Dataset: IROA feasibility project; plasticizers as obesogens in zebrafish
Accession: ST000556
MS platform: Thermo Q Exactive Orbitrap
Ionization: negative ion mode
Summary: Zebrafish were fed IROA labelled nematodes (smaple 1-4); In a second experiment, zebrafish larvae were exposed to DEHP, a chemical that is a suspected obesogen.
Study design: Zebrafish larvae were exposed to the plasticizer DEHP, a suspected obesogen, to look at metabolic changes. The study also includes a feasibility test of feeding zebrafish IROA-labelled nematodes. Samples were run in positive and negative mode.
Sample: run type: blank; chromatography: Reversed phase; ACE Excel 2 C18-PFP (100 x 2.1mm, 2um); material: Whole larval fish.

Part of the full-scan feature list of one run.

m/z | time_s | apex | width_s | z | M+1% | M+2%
108.020 | 4 | 9.4e4 | 1 | - | - | -
122.036 | 4 | 9.3e4 | 1 | - | - | -
102.020 | 4 | 8.7e4 | 9 | - | - | -
231.932 | 4 | 7.3e4 | 2 | - | - | -
238.891 | 4 | 7.1e4 | 21 | - | - | -
86.024 | 4 | 5.7e4 | 4 | - | - | -
97.040 | 4 | 5.3e4 | 5 | - | - | -
140.047 | 4 | 5.0e4 | 1 | - | - | -
95.025 | 4 | 4.8e4 | 1 | - | - | -
186.933 | 4 | 3.9e4 | 1 | - | - | -
145.931 | 4 | 2.8e4 | 2 | - | - | -
318.871 | 4 | 2.8e4 | 1 | - | - | -
100.933 | 4 | 2.4e4 | 2 | - | - | -
226.928 | 4 | 2.1e4 | 4 | - | - | -
103.920 | 4 | 1.9e4 | 3 | - | - | -
125.873 | 4 | 1.8e4 | 2 | - | - | -
171.934 | 4 | 1.7e4 | 2 | - | - | -
144.923 | 5 | 1.6e5 | 1 | - | - | -
322.898 | 5 | 1.3e5 | 2 | 1 | 9 | -
171.910 | 5 | 1.1e5 | 2 | - | - | -
124.028 | 5 | 9.7e4 | 2 | - | - | -
75.008 | 5 | 9.6e4 | 29 | - | - | -
112.004 | 5 | 8.6e4 | 8 | - | - | -
129.936 | 5 | 7.8e4 | 1 | - | - | -
89.076 | 5 | 4.6e4 | 1 | - | - | -
344.881 | 5 | 4.5e4 | 1 | - | - | -
168.836 | 5 | 1.7e4 | 2 | - | - | -
148.025 | 5 | 7.2e4 | 33 | - | - | -
92.025 | 5 | 6.6e4 | 2 | - | - | -
227.900 | 5 | 6.0e4 | 2 | - | - | -
229.915 | 5 | 5.7e4 | 2 | - | - | -
115.999 | 5 | 5.5e4 | 16 | - | - | -
199.981 | 5 | 4.2e4 | 3 | - | - | -
155.991 | 5 | 3.5e4 | 4 | - | - | -
207.837 | 5 | 3.2e4 | 4 | - | - | -
155.915 | 5 | 2.5e4 | 1 | - | - | -
305.942 | 5 | 1.9e4 | 2 | - | - | -
243.895 | 5 | 2.4e4 | 3 | - | - | -
261.951 | 5 | 2.1e4 | 2 | - | - | -
103.999 | 5 | 1.9e4 | 2 | - | - | -
197.807 | 5 | 1.1e5 | 4 | - | - | -
100.988 | 5 | 4.8e4 | 2 | - | - | -
257.819 | 5 | 3.7e4 | 4 | - | - | -
195.811 | 6 | 8.8e4 | 4 | - | - | -
104.954 | 6 | 6.1e4 | 15 | - | - | -
199.805 | 6 | 4.7e4 | 4 | - | - | -
136.932 | 6 | 3.8e4 | 9 | - | - | -
205.840 | 6 | 3.8e4 | 4 | - | - | -
115.051 | 6 | 3.2e4 | 4 | - | - | -
127.999 | 6 | 2.0e4 | 5 | - | - | -
153.869 | 6 | 1.7e4 | 4 | - | - | -
94.924 | 6 | 1.8e4 | 4 | - | - | -
146.946 | 6 | 9.4e4 | 20 | - | - | -
102.956 | 7 | 1.8e5 | 11 | - | - | -
92.928 | 7 | 2.9e4 | 4 | - | - | -
156.895 | 7 | 1.7e4 | 5 | - | - | -
89.075 | 7 | 1.0e5 | 3 | - | - | -
127.051 | 7 | 1.8e4 | 3 | - | - | -
201.015 | 7 | 2.7e4 | 10 | - | - | -
154.898 | 7 | 2.5e4 | 5 | - | - | -
92.025 | 7 | 1.4e5 | 3 | - | - | -
88.901 | 7 | 7.3e4 | 1 | - | - | -
255.822 | 7 | 2.9e4 | 5 | - | - | -
232.915 | 8 | 2.7e4 | 12 | - | - | -
82.971 | 8 | 2.2e4 | 10 | - | - | -
231.956 | 9 | 2.5e4 | 10 | - | - | -
92.025 | 9 | 1.5e5 | 4 | - | - | -
88.966 | 9 | 1.0e5 | 3 | - | - | -
88.901 | 9 | 8.6e4 | 1 | - | - | -
127.999 | 9 | 2.7e4 | 5 | - | - | -
230.899 | 9 | 1.9e4 | 7 | - | - | -
132.030 | 9 | 1.0e5 | 22 | - | - | -
138.031 | 9 | 7.8e4 | 12 | - | - | -
252.907 | 9 | 2.1e4 | 7 | - | - | -
196.941 | 9 | 1.7e4 | 5 | - | - | -
87.008 | 9 | 4.0e4 | 27 | - | - | -
184.970 | 9 | 2.7e4 | 14 | - | - | -
198.894 | 9 | 2.0e4 | 3 | - | - | -
89.010 | 10 | 1.1e5 | 4 | - | - | -
189.999 | 10 | 2.2e4 | 20 | - | - | -
80.974 | 10 | 4.2e4 | 14 | - | - | -
149.009 | 10 | 3.4e4 | 30 | - | - | -
211.981 | 10 | 3.2e4 | 24 | - | - | -
128.035 | 10 | 2.8e4 | 10 | - | - | -
137.981 | 10 | 2.6e4 | 14 | - | - | -
88.965 | 11 | 1.2e5 | 5 | - | - | -
97.004 | 11 | 2.7e4 | 12 | - | - | -
100.988 | 11 | 5.7e4 | 6 | - | - | -
89.075 | 11 | 1.2e5 | 3 | - | - | -
88.899 | 11 | 1.2e5 | 2 | - | - | -
174.004 | 11 | 1.9e4 | 9 | - | - | -
89.076 | 12 | 4.7e4 | 4 | - | - | -
263.939 | 13 | 1.9e4 | 3 | - | - | -
219.893 | 13 | 1.7e4 | 2 | - | - | -
103.014 | 13 | 8.7e4 | 34 | - | - | -
440.886 | 13 | 1.7e4 | 1 | - | - | -
100.988 | 14 | 4.6e4 | 1 | - | - | -
100.988 | 18 | 5.4e4 | 4 | - | - | -
102.948 | 18 | 1.9e4 | 8 | - | - | -
530.878 | 18 | 1.9e4 | 25 | - | - | -
89.074 | 18 | 1.0e5 | 2 | - | - | -
88.899 | 19 | 1.0e5 | 2 | - | - | -
112.015 | 19 | 1.7e4 | 3 | - | - | -
157.979 | 19 | 1.7e4 | 4 | - | - | -
208.947 | 19 | 2.8e4 | 30 | - | - | -
229.963 | 20 | 1.7e4 | 4 | - | - | -
89.024 | 21 | 2.3e4 | 10 | - | - | -
89.075 | 22 | 1.4e5 | 2 | - | - | -
88.899 | 22 | 1.3e5 | 3 | - | - | -
120.002 | 22 | 1.7e4 | 2 | - | - | -
424.921 | 22 | 4.0e4 | 29 | - | - | -
100.988 | 23 | 6.3e4 | 11 | - | - | -
116.025 | 23 | 1.7e4 | 2 | - | - | -
176.936 | 23 | 8.8e4 | 34 | - | - | -
96.960 | 23 | 5.9e4 | 33 | - | - | -
89.077 | 23 | 4.7e4 | 3 | - | - | -
224.963 | 24 | 3.0e4 | 19 | - | - | -
134.994 | 24 | 8.3e4 | 28 | - | - | -
128.980 | 24 | 6.4e4 | 31 | - | - | -
268.953 | 24 | 2.7e4 | 9 | - | - | -
312.895 | 24 | 2.4e4 | 19 | - | - | -
138.965 | 24 | 4.0e4 | 27 | - | - | -
172.970 | 25 | 3.1e4 | 31 | - | - | -
290.933 | 25 | 1.7e4 | 3 | - | - | -
344.880 | 25 | 1.7e4 | 6 | - | - | -
88.965 | 26 | 1.4e5 | 4 | - | - | -
196.941 | 26 | 1.7e4 | 2 | - | - | -
246.944 | 27 | 2.6e4 | 22 | - | - | -
89.075 | 27 | 1.6e5 | 2 | - | - | -
221.941 | 27 | 2.7e4 | 24 | - | - | -
144.975 | 27 | 2.2e4 | 11 | - | - | -
536.896 | 27 | 1.8e4 | 1 | - | - | -
88.899 | 27 | 1.3e5 | 2 | - | - | -
198.894 | 28 | 2.3e4 | 3 | - | - | -
198.936 | 29 | 1.4e5 | 33 | - | - | -
178.984 | 30 | 8.4e4 | 28 | - | - | -
100.985 | 30 | 1.9e4 | 9 | - | - | -
88.964 | 30 | 1.1e5 | 2 | - | - | -
89.075 | 30 | 1.5e5 | 2 | - | - | -
88.902 | 30 | 6.0e4 | 2 | - | - | -
100.988 | 31 | 5.3e4 | 3 | - | - | -
330.922 | 31 | 1.7e4 | 2 | - | - | -
186.965 | 31 | 7.4e4 | 32 | - | - | -
93.008 | 32 | 3.1e4 | 36 | - | - | -
246.970 | 32 | 1.7e4 | 6 | - | - | -
259.876 | 32 | 3.0e4 | 8 | - | - | -
87.008 | 32 | 3.1e4 | 7 | - | - | -
196.921 | 33 | 5.8e4 | 31 | - | - | -
148.954 | 33 | 3.8e4 | 33 | - | - | -
195.811 | 33 | 1.7e4 | 1 | - | - | -
160.842 | 34 | 5.8e4 | 2 | - | - | -
162.839 | 34 | 5.1e4 | 2 | - | - | -
278.980 | 34 | 2.2e4 | 6 | - | - | -
164.836 | 34 | 1.8e4 | 1 | - | - | -
232.974 | 34 | 6.2e4 | 22 | - | - | -
230.936 | 34 | 5.0e4 | 4 | - | - | -
314.918 | 34 | 3.9e4 | 4 | - | - | -
132.995 | 34 | 3.2e4 | 6 | - | - | -
197.807 | 34 | 1.8e4 | 1 | - | - | -
204.980 | 34 | 4.4e4 | 8 | - | - | -
164.962 | 34 | 2.8e4 | 4 | - | - | -
205.840 | 34 | 1.8e4 | 1 | - | - | -
89.074 | 35 | 9.6e4 | 1 | - | - | -
148.967 | 35 | 6.8e4 | 4 | - | - | -
298.916 | 35 | 4.3e4 | 4 | - | - | -
190.941 | 35 | 2.2e4 | 3 | - | - | -
256.955 | 35 | 9.8e4 | 4 | - | - | -
176.825 | 35 | 4.9e4 | 3 | - | - | -
222.936 | 35 | 3.4e4 | 7 | - | - | -
173.831 | 35 | 3.5e4 | 3 | - | - | -
204.957 | 36 | 5.6e4 | 5 | - | - | -
186.878 | 36 | 4.5e4 | 3 | - | - | -
230.955 | 36 | 3.0e4 | 3 | - | - | -
220.807 | 36 | 2.8e4 | 2 | - | - | -
148.949 | 36 | 2.7e4 | 3 | - | - | -
420.878 | 36 | 2.6e4 | 3 | - | - | -
210.950 | 36 | 1.8e4 | 2 | - | - | -
222.985 | 36 | 1.7e4 | 3 | - | - | -
242.894 | 36 | 1.5e5 | 3 | 1 | 22 | 78
290.947 | 36 | 1.4e5 | 3 | 1 | 17 | -
198.904 | 36 | 1.1e5 | 2 | 1 | 14 | 68
200.953 | 36 | 7.9e4 | 2 | - | - | -
330.894 | 36 | 7.2e4 | 3 | - | - | -
160.976 | 36 | 6.6e4 | 3 | - | - | -
168.912 | 36 | 5.9e4 | 3 | - | - | -
352.931 | 36 | 3.3e4 | 3 | - | - | -
376.888 | 36 | 3.1e4 | 2 | - | - | -
332.888 | 36 | 2.9e4 | 2 | - | - | -
130.965 | 36 | 2.8e4 | 3 | - | - | -
334.889 | 36 | 2.7e4 | 2 | - | - | -
322.760 | 36 | 2.7e4 | 2 | - | - | -
268.892 | 36 | 2.3e4 | 2 | - | - | -
190.873 | 36 | 2.2e4 | 2 | - | - | -
214.810 | 36 | 1.9e4 | 1 | - | - | -
460.835 | 36 | 1.8e4 | 1 | - | - | -
128.968 | 36 | 1.8e4 | 2 | - | - | -
156.963 | 36 | 1.7e5 | 3 | 1 | 11 | 17
280.940 | 36 | 7.5e4 | 3 | - | - | -
166.924 | 36 | 7.4e4 | 3 | - | - | -
434.869 | 36 | 6.4e4 | 2 | - | - | -
324.757 | 36 | 6.1e4 | 2 | - | - | -
346.888 | 36 | 5.6e4 | 2 | - | - | -
136.932 | 36 | 4.7e4 | 3 | - | - | -
326.865 | 36 | 3.8e4 | 2 | - | - | -
252.946 | 36 | 3.7e4 | 3 | - | - | -
188.875 | 36 | 3.7e4 | 3 | - | - | -
390.878 | 36 | 3.5e4 | 2 | - | - | -
458.834 | 36 | 3.4e4 | 2 | - | - | -
216.809 | 36 | 3.0e4 | 3 | - | - | -
294.885 | 36 | 2.7e4 | 2 | - | - | -
254.941 | 36 | 2.5e4 | 3 | - | - | -
252.907 | 36 | 2.2e4 | 2 | - | - | -
328.862 | 36 | 2.1e4 | 3 | - | - | -
305.941 | 36 | 2.0e4 | 1 | - | - | -
324.849 | 36 | 1.8e4 | 2 | - | - | -
302.899 | 36 | 1.3e5 | 2 | - | - | -
152.917 | 36 | 1.3e5 | 3 | - | - | -
89.074 | 36 | 1.1e5 | 1 | - | - | -
288.936 | 36 | 1.0e5 | 2 | 1 | 18 | -
182.860 | 36 | 7.5e4 | 3 | - | - | -
154.914 | 36 | 7.5e4 | 3 | - | - | -
328.881 | 36 | 6.9e4 | 2 | - | - | -
112.940 | 36 | 6.6e4 | 3 | - | - | -
326.756 | 36 | 5.7e4 | 2 | 1 | 11 | 83
524.861 | 36 | 5.7e4 | 2 | - | - | -
226.928 | 36 | 4.9e4 | 2 | - | - | -
334.786 | 36 | 2.6e4 | 1 | - | - | -
320.887 | 36 | 2.1e4 | 2 | - | - | -
332.901 | 36 | 2.1e4 | 2 | - | - | -
261.951 | 36 | 1.9e4 | 2 | - | - | -
148.899 | 36 | 1.9e4 | 2 | - | - | -
196.907 | 36 | 1.6e5 | 3 | - | - | -
88.899 | 36 | 9.3e4 | 1 | - | - | -
130.984 | 36 | 6.1e4 | 3 | - | - | -
208.917 | 36 | 5.0e4 | 3 | - | - | -
263.939 | 36 | 3.6e4 | 2 | - | - | -
286.920 | 36 | 3.4e4 | 2 | - | - | -
292.946 | 36 | 2.2e4 | 1 | - | - | -
336.784 | 36 | 1.9e4 | 2 | - | - | -
246.958 | 36 | 1.7e4 | 2 | - | - | -
217.810 | 36 | 1.7e4 | 2 | - | - | -
136.872 | 37 | 1.3e5 | 3 | - | - | -
134.875 | 37 | 1.1e5 | 3 | - | - | -
180.862 | 37 | 1.1e5 | 3 | - | - | -
150.963 | 37 | 9.1e4 | 3 | - | - | -
370.807 | 37 | 7.7e4 | 2 | - | - | -
345.299 | 37 | 6.0e4 | 1 | - | - | -
138.870 | 37 | 5.7e4 | 3 | - | - | -
406.282 | 37 | 5.0e4 | 1 | - | - | -
144.945 | 37 | 3.9e4 | 3 | - | - | -
114.939 | 37 | 3.8e4 | 2 | - | - | -
313.844 | 37 | 3.7e4 | 1 | - | - | -
431.789 | 37 | 2.7e4 | 1 | - | - | -
118.966 | 37 | 2.6e4 | 4 | - | - | -
140.868 | 37 | 2.5e4 | 2 | - | - | -
358.471 | 37 | 2.0e4 | 1 | - | - | -
183.916 | 37 | 1.9e4 | 2 | - | - | -
402.925 | 37 | 1.9e4 | 1 | - | - | -
368.871 | 37 | 1.7e4 | 1 | - | - | -
348.928 | 37 | 1.7e4 | 1 | - | - | -
269.855 | 37 | 1.8e5 | 1 | - | - | -
198.923 | 37 | 1.6e5 | 3 | - | - | -
366.297 | 37 | 1.5e5 | 1 | - | - | -
284.918 | 37 | 1.2e5 | 3 | - | - | -
351.820 | 37 | 1.0e5 | 1 | 1 | 13 | -
372.902 | 37 | 8.5e4 | 2 | - | - | -
391.805 | 37 | 7.3e4 | 1 | - | - | -
318.832 | 37 | 6.4e4 | 1 | - | - | -
328.908 | 37 | 5.7e4 | 1 | - | - | -
299.367 | 37 | 5.7e4 | 1 | - | - | -
330.326 | 37 | 5.6e4 | 2 | - | - | -
326.314 | 37 | 5.5e4 | 2 | - | - | -
144.904 | 37 | 5.3e4 | 2 | - | - | -
370.885 | 37 | 5.2e4 | 2 | - | - | -
286.934 | 37 | 4.9e4 | 2 | - | - | -
329.825 | 37 | 4.9e4 | 1 | - | - | -
188.894 | 37 | 4.6e4 | 2 | - | - | -
232.915 | 37 | 4.4e4 | 1 | - | - | -
352.874 | 37 | 4.0e4 | 3 | - | - | -
134.866 | 37 | 4.0e4 | 2 | - | - | -
278.861 | 37 | 3.9e4 | 1 | - | - | -
331.820 | 37 | 3.7e4 | 1 | - | - | -
154.974 | 37 | 3.6e4 | 2 | - | - | -
360.827 | 37 | 3.4e4 | 1 | - | - | -
342.815 | 37 | 3.2e4 | 1 | - | - | -
190.891 | 37 | 3.1e4 | 3 | - | - | -
405.785 | 37 | 3.0e4 | 1 | - | - | -
134.988 | 37 | 2.8e4 | 2 | - | - | -
349.318 | 37 | 2.8e4 | 1 | - | - | -
280.859 | 37 | 2.7e4 | 2 | - | - | -
331.324 | 37 | 2.7e4 | 1 | - | - | -
309.826 | 37 | 2.6e4 | 1 | - | - | -
335.320 | 37 | 2.6e4 | 1 | - | - | -
339.843 | 37 | 2.4e4 | 1 | - | - | -
440.793 | 37 | 2.4e4 | 1 | - | - | -
287.523 | 37 | 2.2e4 | 1 | - | - | -
297.834 | 37 | 2.2e4 | 1 | - | - | -
230.899 | 37 | 2.1e4 | 1 | - | - | -
354.870 | 37 | 2.0e4 | 2 | - | - | -
396.869 | 37 | 1.9e4 | 1 | - | - | -
192.889 | 37 | 1.9e4 | 1 | - | - | -
348.820 | 37 | 1.8e4 | 1 | - | - | -
226.966 | 37 | 1.4e5 | 2 | 1 | 12 | -
440.887 | 37 | 1.0e5 | 1 | - | - | -
164.957 | 37 | 9.3e4 | 1 | - | - | -
146.946 | 37 | 8.5e4 | 1 | - | - | -
285.343 | 37 | 8.4e4 | 1 | - | - | -
310.849 | 37 | 8.4e4 | 1 | - | - | -
352.906 | 37 | 5.7e4 | 1 | - | - | -
320.843 | 37 | 5.0e4 | 2 | - | - | -
266.910 | 37 | 4.7e4 | 2 | - | - | -
78.958 | 37 | 4.5e4 | 1 | - | - | -
375.303 | 37 | 4.0e4 | 1 | - | - | -
229.872 | 37 | 4.0e4 | 1 | - | - | -
325.327 | 37 | 4.0e4 | 2 | - | - | -
100.985 | 37 | 4.0e4 | 2 | - | - | -
273.861 | 37 | 3.9e4 | 1 | - | - | -
123.902 | 37 | 3.7e4 | 1 | - | - | -
264.895 | 37 | 3.7e4 | 1 | - | - | -
260.876 | 37 | 3.6e4 | 1 | - | - | -
365.805 | 37 | 3.2e4 | 1 | - | - | -
144.975 | 37 | 2.6e4 | 1 | - | - | -
238.911 | 37 | 2.4e4 | 1 | - | - | -
125.900 | 37 | 2.4e4 | 1 | - | - | -
374.856 | 37 | 2.4e4 | 1 | - | - | -
350.890 | 37 | 2.2e4 | 1 | - | - | -
148.944 | 37 | 2.2e4 | 1 | - | - | -
208.947 | 37 | 2.1e4 | 1 | - | - | -
417.273 | 37 | 2.1e4 | 1 | - | - | -
273.355 | 37 | 2.1e4 | 1 | - | - | -
124.984 | 37 | 1.7e4 | 1 | - | - | -
238.877 | 37 | 1.5e5 | 1 | - | - | -
376.902 | 37 | 1.4e5 | 1 | - | - | -
270.866 | 37 | 8.7e4 | 1 | - | - | -
222.947 | 37 | 6.7e4 | 4 | - | - | -
138.965 | 37 | 6.1e4 | 1 | - | - | -
321.840 | 37 | 5.1e4 | 1 | - | - | -
374.886 | 37 | 4.4e4 | 1 | - | - | -
341.814 | 37 | 4.4e4 | 1 | - | - | -
236.916 | 37 | 4.3e4 | 1 | - | - | -
189.889 | 37 | 4.1e4 | 1 | - | - | -
336.894 | 37 | 3.8e4 | 2 | - | - | -
354.945 | 37 | 3.5e4 | 1 | - | - | -
232.944 | 37 | 3.0e4 | 1 | - | - | -
360.307 | 37 | 2.5e4 | 1 | - | - | -
295.337 | 37 | 1.7e4 | 1 | - | - | -
186.002 | 37 | 1.7e4 | 2 | - | - | -
582.885 | 38 | 1.7e5 | 1 | - | - | -
178.957 | 38 | 1.4e5 | 3 | - | - | -
104.954 | 38 | 1.0e5 | 1 | - | - | -
294.954 | 38 | 1.0e5 | 2 | - | - | -
114.936 | 38 | 1.0e5 | 1 | - | - | -
340.937 | 38 | 9.7e4 | 1 | - | - | -
404.882 | 38 | 8.0e4 | 2 | - | - | -
238.891 | 38 | 7.8e4 | 2 | - | - | -
244.928 | 38 | 7.5e4 | 2 | - | - | -
512.879 | 38 | 7.0e4 | 1 | - | - | -
172.970 | 38 | 6.4e4 | 2 | - | - | -
334.897 | 38 | 6.2e4 | 2 | - | - | -
170.944 | 38 | 5.7e4 | 1 | - | - | -
211.981 | 38 | 5.0e4 | 2 | - | - | -
400.869 | 38 | 4.5e4 | 1 | - | - | -
394.889 | 38 | 4.3e4 | 1 | - | - | -
281.857 | 38 | 3.8e4 | 1 | - | - | -
430.927 | 38 | 3.4e4 | 1 | - | - | -
470.872 | 38 | 3.3e4 | 1 | - | - | -
129.976 | 38 | 3.2e4 | 1 | - | - | -
538.861 | 38 | 2.9e4 | 1 | - | - | -
230.975 | 38 | 2.8e4 | 1 | - | - | -
498.916 | 38 | 2.8e4 | 1 | - | - | -
338.893 | 38 | 2.7e4 | 1 | - | - | -
250.943 | 38 | 2.6e4 | 1 | - | - | -
470.925 | 38 | 2.5e4 | 1 | - | - | -
381.908 | 38 | 2.3e4 | 2 | - | - | -
474.897 | 38 | 2.1e4 | 1 | - | - | -
402.886 | 38 | 1.3e5 | 2 | - | - | -
362.939 | 38 | 1.1e5 | 2 | - | - | -
247.948 | 38 | 7.8e4 | 2 | - | - | -
155.991 | 38 | 7.5e4 | 2 | - | - | -
445.868 | 38 | 7.3e4 | 2 | - | - | -
199.981 | 38 | 6.9e4 | 2 | - | - | -
116.934 | 38 | 5.5e4 | 1 | - | - | -
356.907 | 38 | 5.5e4 | 2 | - | - | -
219.893 | 38 | 4.3e4 | 1 | - | - | -
336.941 | 38 | 3.3e4 | 2 | - | - | -
234.370 | 38 | 2.9e4 | 1 | - | - | -
720.844 | 38 | 1.5e5 | 2 | - | - | -
857.834 | 38 | 9.1e4 | 2 | - | - | -
789.848 | 38 | 9.1e4 | 2 | - | - | -
619.869 | 38 | 7.2e4 | 2 | - | - | -
621.883 | 38 | 6.8e4 | 1 | - | - | -
760.850 | 38 | 6.6e4 | 1 | - | - | -
686.850 | 38 | 6.3e4 | 1 | - | - | -
891.830 | 38 | 6.1e4 | 1 | - | - | -
451.912 | 38 | 6.0e4 | 2 | - | - | -
406.881 | 38 | 5.7e4 | 2 | - | - | -
753.840 | 38 | 4.4e4 | 1 | - | - | -
198.895 | 38 | 3.9e4 | 1 | - | - | -
362.919 | 38 | 3.2e4 | 2 | - | - | -
317.537 | 38 | 2.9e4 | 2 | - | - | -
